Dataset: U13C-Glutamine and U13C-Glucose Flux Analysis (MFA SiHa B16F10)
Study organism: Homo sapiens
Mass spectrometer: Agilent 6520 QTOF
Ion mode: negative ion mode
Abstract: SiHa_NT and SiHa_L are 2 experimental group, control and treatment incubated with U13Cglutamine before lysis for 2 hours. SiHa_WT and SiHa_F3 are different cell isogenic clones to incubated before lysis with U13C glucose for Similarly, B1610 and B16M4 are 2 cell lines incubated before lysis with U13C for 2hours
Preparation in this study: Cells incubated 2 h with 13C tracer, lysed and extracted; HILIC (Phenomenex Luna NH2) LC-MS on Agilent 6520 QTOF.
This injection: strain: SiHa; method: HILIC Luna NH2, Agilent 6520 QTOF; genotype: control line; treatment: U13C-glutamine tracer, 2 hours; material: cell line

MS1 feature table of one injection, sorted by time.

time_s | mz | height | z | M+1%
438 | 173.092 | 1.6e3 | - | -
438 | 280.025 | 1.5e3 | - | -
438 | 343.037 | 1.1e3 | - | -
440 | 289.058 | 2.2e3 | - | -
440 | 157.086 | 1.2e3 | - | -
441 | 354.033 | 2.7e3 | 1 | 31
441 | 384.122 | 1.7e3 | - | -
441 | 345.109 | 1.2e3 | - | -
442 | 242.173 | 2.4e3 | - | -
443 | 399.099 | 2.7e3 | - | -
443 | 618.430 | 2.7e3 | 1 | 50
443 | 616.429 | 2.2e3 | 1 | 43
443 | 965.660 | 2.1e3 | 1 | 63
443 | 209.067 | 1.1e3 | - | -
443 | 793.564 | 1.0e3 | - | -
445 | 262.069 | 2.3e3 | - | -
445 | 514.282 | 2.0e3 | - | -
446 | 249.028 | 1.9e3 | - | -
446 | 617.434 | 1.1e3 | - | -
446 | 466.121 | 1.0e3 | - | -
447 | 782.497 | 1.3e3 | - | -
448 | 160.042 | 2.1e3 | - | -
448 | 809.516 | 1.9e3 | - | -
448 | 236.090 | 1.3e3 | - | -
448 | 186.972 | 1.2e3 | - | -
448 | 171.136 | 1.1e3 | - | -
449 | 982.994 | 1.8e3 | - | -
449 | 352.095 | 1.2e3 | - | -
449 | 292.891 | 1.2e3 | - | -
449 | 372.149 | 1.1e3 | - | -
450 | 147.061 | 1.1e3 | - | -
450 | 212.076 | 1.1e3 | - | -
452 | 174.058 | 1.1e3 | - | -
452 | 285.045 | 1.0e3 | - | -
453 | 465.169 | 1.8e3 | - | -
453 | 286.100 | 1.5e3 | - | -
453 | 407.154 | 1.4e3 | - | -
453 | 261.061 | 1.1e3 | - | -
453 | 291.101 | 1.0e3 | - | -
454 | 530.229 | 1.5e3 | - | -
456 | 883.585 | 1.6e3 | 1 | 53
456 | 117.056 | 1.4e3 | - | -
456 | 158.083 | 1.1e3 | - | -
458 | 260.978 | 1.9e3 | - | -
458 | 239.075 | 1.5e3 | - | -
458 | 158.080 | 1.4e3 | - | -
458 | 331.126 | 1.3e3 | - | -
458 | 486.080 | 1.2e3 | - | -
458 | 488.080 | 1.1e3 | - | -
459 | 292.989 | 1.9e3 | - | -
459 | 565.056 | 9.8e2 | - | -
460 | 258.979 | 1.9e3 | - | -
460 | 966.662 | 1.1e3 | - | -
460 | 328.064 | 1.0e3 | - | -
461 | 80.916 | 2.5e3 | - | -
461 | 290.991 | 1.7e3 | - | -
461 | 528.228 | 1.4e3 | - | -
461 | 391.037 | 1.3e3 | - | -
461 | 319.996 | 1.2e3 | - | -
461 | 203.077 | 1.1e3 | - | -
461 | 337.079 | 1.0e3 | - | -
461 | 371.051 | 9.9e2 | - | -
462 | 487.078 | 2.8e3 | - | -
462 | 78.918 | 2.5e3 | - | -
462 | 375.150 | 1.3e3 | - | -
462 | 370.980 | 1.1e3 | - | -
462 | 331.268 | 1.0e3 | - | -
462 | 442.144 | 1.0e3 | - | -
463 | 485.079 | 3.1e3 | - | -
463 | 368.981 | 1.2e3 | - | -
463 | 147.061 | 1.1e3 | - | -
464 | 679.155 | 1.2e3 | 1 | 43
465 | 772.515 | 1.8e3 | - | -
465 | 465.167 | 1.5e3 | - | -
465 | 909.605 | 1.5e3 | - | -
465 | 563.058 | 1.1e3 | - | -
466 | 276.055 | 1.7e3 | - | -
466 | 317.122 | 1.2e3 | - | -
467 | 389.038 | 1.2e3 | - | -
468 | 289.054 | 1.6e3 | - | -
468 | 773.517 | 1.2e3 | - | -
468 | 272.104 | 1.1e3 | - | -
469 | 375.153 | 1.4e3 | - | -
469 | 331.265 | 1.4e3 | - | -
470 | 321.104 | 2.5e3 | - | -
471 | 291.109 | 1.4e3 | - | -
471 | 392.289 | 1.1e3 | - | -
472 | 497.202 | 2.3e3 | 1 | 36
472 | 343.036 | 2.3e3 | - | -
472 | 164.066 | 2.2e3 | - | -
472 | 121.028 | 2.1e3 | - | -
472 | 227.199 | 1.7e3 | - | -
472 | 375.149 | 1.3e3 | - | -
473 | 367.240 | 9.9e2 | - | -
474 | 258.920 | 1.7e3 | - | -
474 | 220.062 | 1.3e3 | - | -
475 | 354.029 | 2.0e3 | - | -
475 | 746.506 | 1.9e3 | 1 | 63
476 | 443.129 | 1.4e3 | - | -
476 | 701.526 | 1.3e3 | - | -
476 | 393.139 | 1.3e3 | - | -
476 | 372.145 | 1.1e3 | - | -
477 | 838.556 | 2.9e3 | - | -
477 | 262.066 | 1.8e3 | - | -
477 | 331.123 | 1.2e3 | - | -
477 | 408.170 | 1.0e3 | - | -
478 | 385.084 | 2.5e3 | - | -
478 | 289.056 | 1.6e3 | - | -
478 | 372.152 | 1.0e3 | - | -
478 | 170.999 | 9.9e2 | - | -
479 | 134.059 | 3.2e3 | - | -
479 | 177.036 | 1.7e3 | - | -
479 | 599.231 | 1.1e3 | - | -
479 | 220.061 | 1.0e3 | - | -
480 | 369.107 | 1.3e3 | - | -
480 | 392.284 | 1.1e3 | - | -
481 | 147.063 | 1.7e3 | - | -
481 | 839.560 | 1.6e3 | - | -
481 | 443.136 | 1.4e3 | - | -
481 | 231.131 | 1.3e3 | - | -
482 | 700.525 | 2.7e3 | - | -
482 | 734.494 | 2.4e3 | - | -
482 | 276.058 | 1.3e3 | - | -
482 | 467.214 | 1.3e3 | - | -
483 | 298.110 | 1.7e3 | - | -
483 | 246.134 | 1.7e3 | - | -
483 | 635.206 | 1.0e3 | - | -
485 | 241.118 | 1.1e3 | - | -
485 | 292.050 | 1.0e3 | - | -
486 | 265.145 | 3.2e3 | - | -
486 | 265.046 | 1.7e3 | - | -
487 | 177.035 | 1.3e3 | - | -
487 | 192.064 | 1.1e3 | - | -
487 | 392.289 | 1.1e3 | - | -
487 | 131.076 | 1.0e3 | - | -
488 | 499.049 | 2.0e3 | - | -
488 | 120.040 | 1.6e3 | - | -
488 | 800.542 | 1.3e3 | - | -
489 | 79.956 | 1.5e3 | - | -
489 | 434.126 | 1.4e3 | - | -
489 | 735.500 | 1.2e3 | - | -
489 | 171.136 | 1.1e3 | - | -
490 | 260.069 | 2.1e3 | - | -
490 | 465.166 | 1.3e3 | - | -
491 | 241.122 | 1.0e3 | - | -
492 | 177.039 | 1.5e3 | - | -
492 | 701.529 | 1.3e3 | 1 | 38
492 | 521.030 | 1.2e3 | - | -
493 | 286.976 | 2.8e3 | - | -
493 | 272.997 | 1.2e3 | - | -
494 | 313.048 | 2.9e3 | - | -
494 | 746.529 | 1.3e3 | - | -
494 | 272.098 | 1.1e3 | - | -
494 | 909.629 | 1.1e3 | - | -
495 | 330.131 | 3.2e3 | - | -
495 | 232.082 | 1.2e3 | - | -
495 | 465.159 | 1.1e3 | - | -
495 | 470.136 | 1.1e3 | - | -
495 | 118.148 | 1.0e3 | - | -
495 | 419.956 | 1.0e3 | - | -
496 | 172.058 | 2.7e3 | - | -
496 | 324.041 | 1.9e3 | - | -
497 | 407.176 | 2.9e3 | - | -
497 | 774.528 | 2.9e3 | 1 | 49
498 | 362.147 | 2.1e3 | - | -
498 | 307.090 | 1.4e3 | - | -
498 | 880.022 | 1.4e3 | - | -
499 | 232.078 | 1.5e3 | - | -
499 | 261.063 | 1.1e3 | - | -
500 | 318.128 | 2.3e3 | - | -
500 | 726.541 | 1.5e3 | 1 | 56
501 | 286.133 | 2.7e3 | - | -
501 | 152.003 | 1.3e3 | - | -
502 | 339.119 | 2.7e3 | - | -
503 | 778.586 | 1.2e3 | - | -
503 | 259.091 | 1.1e3 | - | -
505 | 325.033 | 1.6e3 | - | -
505 | 128.035 | 1.3e3 | - | -
505 | 187.106 | 1.1e3 | - | -
506 | 131.073 | 1.4e3 | - | -
507 | 181.964 | 1.8e3 | - | -
507 | 227.201 | 1.4e3 | - | -
507 | 306.088 | 1.0e3 | - | -
511 | 805.606 | 1.2e3 | - | -
512 | 330.126 | 1.6e3 | - | -
513 | 292.069 | 1.7e3 | - | -
513 | 776.561 | 1.2e3 | - | -
513 | 324.041 | 1.2e3 | - | -
514 | 997.013 | 1.3e3 | - | -
515 | 778.567 | 1.4e3 | 1 | 50
515 | 327.025 | 1.2e3 | - | -
516 | 263.055 | 1.1e3 | - | -
516 | 637.207 | 1.1e3 | - | -
518 | 339.033 | 1.1e3 | - | -
519 | 804.603 | 2.2e3 | - | -
519 | 821.568 | 1.3e3 | - | -
520 | 289.061 | 1.3e3 | - | -
521 | 248.044 | 1.9e3 | - | -
521 | 128.038 | 1.4e3 | - | -
521 | 796.546 | 1.3e3 | - | -
521 | 291.111 | 1.1e3 | - | -
521 | 203.017 | 1.1e3 | - | -
525 | 292.070 | 2.2e3 | - | -
525 | 203.020 | 1.2e3 | - | -
526 | 822.564 | 1.1e3 | - | -
526 | 636.211 | 9.9e2 | - | -
528 | 124.993 | 1.4e3 | - | -
528 | 791.554 | 1.2e3 | - | -
531 | 120.042 | 1.4e3 | - | -
532 | 820.564 | 2.1e3 | - | -
532 | 263.052 | 1.5e3 | - | -
532 | 332.086 | 9.9e2 | - | -
533 | 278.113 | 1.5e3 | - | -
533 | 331.107 | 1.3e3 | - | -
533 | 816.569 | 1.1e3 | - | -
535 | 783.564 | 1.1e3 | - | -
536 | 635.208 | 1.8e3 | - | -
536 | 245.093 | 1.5e3 | - | -
536 | 257.920 | 1.2e3 | - | -
538 | 276.048 | 1.1e3 | - | -
539 | 794.547 | 2.8e3 | - | -
539 | 288.066 | 1.6e3 | - | -
540 | 541.134 | 1.1e3 | - | -
540 | 756.545 | 1.0e3 | 1 | 53
542 | 330.109 | 1.2e3 | - | -
542 | 756.553 | 1.1e3 | - | -
544 | 217.030 | 3.1e3 | - | -
544 | 781.569 | 3.1e3 | - | -
545 | 444.130 | 1.2e3 | - | -
545 | 118.148 | 1.2e3 | - | -
545 | 339.030 | 1.1e3 | - | -
546 | 795.551 | 1.3e3 | - | -
546 | 846.562 | 1.2e3 | - | -
546 | 755.552 | 1.1e3 | - | -
547 | 292.072 | 1.7e3 | - | -
548 | 242.078 | 1.6e3 | - | -
548 | 145.169 | 1.3e3 | - | -
548 | 312.907 | 1.1e3 | - | -
549 | 754.549 | 1.9e3 | - | -
549 | 178.050 | 1.0e3 | - | -
550 | 132.010 | 1.3e3 | - | -
552 | 782.565 | 2.8e3 | 1 | 37
552 | 248.042 | 2.4e3 | - | -
552 | 389.129 | 1.3e3 | - | -
552 | 804.598 | 1.2e3 | - | -
552 | 332.086 | 1.0e3 | - | -
553 | 288.067 | 1.4e3 | - | -
553 | 309.082 | 1.1e3 | - | -
555 | 804.589 | 1.1e3 | - | -
556 | 147.066 | 1.7e3 | - | -
557 | 131.075 | 2.8e3 | - | -
559 | 840.568 | 1.1e3 | - | -
560 | 327.027 | 1.8e3 | - | -
560 | 120.040 | 1.5e3 | - | -
560 | 324.043 | 1.2e3 | - | -
561 | 783.565 | 1.3e3 | - | -
562 | 270.973 | 2.3e3 | - | -
562 | 444.134 | 1.2e3 | - | -
563 | 174.086 | 2.7e3 | - | -
564 | 389.122 | 1.3e3 | - | -
565 | 265.996 | 1.3e3 | - | -
566 | 808.570 | 1.6e3 | - | -
568 | 232.923 | 1.4e3 | - | -
568 | 778.556 | 1.1e3 | - | -
569 | 541.138 | 1.3e3 | - | -
570 | 128.037 | 2.2e3 | - | -
570 | 768.540 | 1.5e3 | 1 | 46
571 | 539.137 | 3.2e3 | - | -
571 | 278.113 | 2.0e3 | - | -
571 | 806.583 | 1.8e3 | - | -
571 | 374.136 | 1.1e3 | - | -
572 | 224.010 | 2.0e3 | - | -
572 | 304.063 | 1.6e3 | - | -
572 | 132.170 | 1.4e3 | - | -
572 | 326.030 | 1.0e3 | - | -
573 | 347.090 | 2.1e3 | - | -
574 | 389.128 | 1.4e3 | - | -
575 | 982.996 | 2.3e3 | - | -
575 | 331.102 | 2.1e3 | - | -
575 | 131.068 | 1.9e3 | - | -
576 | 193.053 | 1.3e3 | - | -
576 | 186.050 | 1.2e3 | - | -
577 | 330.085 | 1.5e3 | - | -
577 | 415.173 | 1.3e3 | - | -
577 | 306.073 | 1.1e3 | - | -
577 | 368.246 | 1.1e3 | - | -
577 | 402.137 | 1.0e3 | - | -
577 | 855.976 | 1.0e3 | - | -
578 | 369.239 | 1.6e3 | - | -
578 | 389.122 | 1.6e3 | - | -
578 | 431.178 | 1.1e3 | - | -
578 | 356.994 | 1.0e3 | - | -
579 | 323.140 | 1.9e3 | - | -
579 | 312.907 | 1.8e3 | - | -
579 | 257.924 | 1.3e3 | - | -
579 | 390.131 | 1.2e3 | - | -
579 | 259.920 | 1.1e3 | - | -
580 | 328.150 | 3.2e3 | - | -
580 | 330.919 | 2.5e3 | 1 | 29
580 | 329.092 | 2.4e3 | - | -
580 | 388.130 | 2.2e3 | - | -
580 | 288.066 | 1.9e3 | - | -
580 | 339.035 | 1.5e3 | - | -
580 | 364.125 | 1.3e3 | - | -
580 | 317.096 | 1.2e3 | - | -
581 | 297.027 | 1.1e3 | - | -
582 | 208.933 | 3.0e3 | - | -
582 | 263.050 | 2.1e3 | - | -
582 | 217.110 | 1.7e3 | - | -
582 | 144.047 | 1.2e3 | - | -
582 | 444.133 | 1.2e3 | - | -
582 | 372.136 | 1.2e3 | - | -
582 | 329.146 | 1.2e3 | - | -
582 | 290.064 | 1.1e3 | - | -
583 | 776.906 | 2.1e3 | 2 | 68
583 | 304.074 | 1.9e3 | - | -
583 | 330.082 | 1.5e3 | - | -
583 | 344.089 | 1.5e3 | - | -
583 | 316.064 | 1.3e3 | - | -
583 | 392.958 | 1.2e3 | - | -
584 | 413.057 | 1.6e3 | - | -
584 | 235.072 | 1.6e3 | - | -
584 | 174.084 | 1.5e3 | - | -
584 | 271.156 | 1.3e3 | - | -
584 | 392.960 | 1.1e3 | - | -
585 | 775.905 | 3.0e3 | 2 | 74
585 | 114.024 | 2.6e3 | - | -
585 | 225.087 | 2.4e3 | - | -
585 | 271.981 | 2.2e3 | - | -
585 | 272.974 | 1.2e3 | - | -
585 | 503.170 | 1.2e3 | - | -
586 | 148.990 | 3.0e3 | - | -
586 | 1010.026 | 2.1e3 | - | -
586 | 794.549 | 1.7e3 | - | -
586 | 236.062 | 1.0e3 | - | -
586 | 210.933 | 9.8e2 | - | -
587 | 308.088 | 1.7e3 | - | -
587 | 635.217 | 1.2e3 | - | -
588 | 405.070 | 2.9e3 | - | -
588 | 130.051 | 2.1e3 | - | -
589 | 190.061 | 3.2e3 | - | -
589 | 269.979 | 2.7e3 | - | -
589 | 287.989 | 2.3e3 | - | -
589 | 272.126 | 1.8e3 | - | -
589 | 297.145 | 1.6e3 | - | -
589 | 137.034 | 1.5e3 | - | -
589 | 279.068 | 1.4e3 | - | -
589 | 387.064 | 1.1e3 | - | -
589 | 252.964 | 1.1e3 | - | -
590 | 419.089 | 3.3e3 | - | -
590 | 192.997 | 2.8e3 | - | -
590 | 203.095 | 1.3e3 | - | -
590 | 757.923 | 1.1e3 | - | -
591 | 524.297 | 3.3e3 | - | -
591 | 89.025 | 1.7e3 | - | -
591 | 116.036 | 1.6e3 | - | -
591 | 130.083 | 1.5e3 | - | -
592 | 332.061 | 1.9e3 | - | -
592 | 174.016 | 1.2e3 | - | -
593 | 420.095 | 3.1e3 | 1 | 36
593 | 190.064 | 2.5e3 | - | -
593 | 129.021 | 1.4e3 | - | -
593 | 525.294 | 1.2e3 | - | -
593 | 446.151 | 1.2e3 | - | -
593 | 281.114 | 1.1e3 | - | -
594 | 315.121 | 1.4e3 | - | -
596 | 802.562 | 1.3e3 | - | -
597 | 331.128 | 2.7e3 | - | -
597 | 289.054 | 1.0e3 | - | -
598 | 522.281 | 2.7e3 | - | -
598 | 304.068 | 2.3e3 | - | -
598 | 440.161 | 1.4e3 | - | -
598 | 406.156 | 1.3e3 | - | -
598 | 812.973 | 1.0e3 | 2 | 131
599 | 225.090 | 2.0e3 | - | -
599 | 161.994 | 1.4e3 | - | -
600 | 131.047 | 2.3e3 | - | -
600 | 324.076 | 2.3e3 | - | -
600 | 278.064 | 2.0e3 | - | -
600 | 401.057 | 1.6e3 | 1 | 39
600 | 227.202 | 1.3e3 | - | -
600 | 104.035 | 1.2e3 | - | -
600 | 516.151 | 1.1e3 | - | -
600 | 126.018 | 1.0e3 | - | -
601 | 465.172 | 2.4e3 | - | -
601 | 548.179 | 2.1e3 | - | -
601 | 144.030 | 1.6e3 | - | -
601 | 345.111 | 1.2e3 | - | -
601 | 292.137 | 1.0e3 | - | -
601 | 520.218 | 1.0e3 | - | -
602 | 451.178 | 1.5e3 | - | -
602 | 399.057 | 1.5e3 | - | -
602 | 558.362 | 1.4e3 | - | -
603 | 212.022 | 2.6e3 | - | -
603 | 147.084 | 1.7e3 | - | -
603 | 609.141 | 1.1e3 | - | -
604 | 304.065 | 2.8e3 | - | -
604 | 289.059 | 1.4e3 | - | -
605 | 550.175 | 1.5e3 | 1 | 30
606 | 116.071 | 1.7e3 | - | -
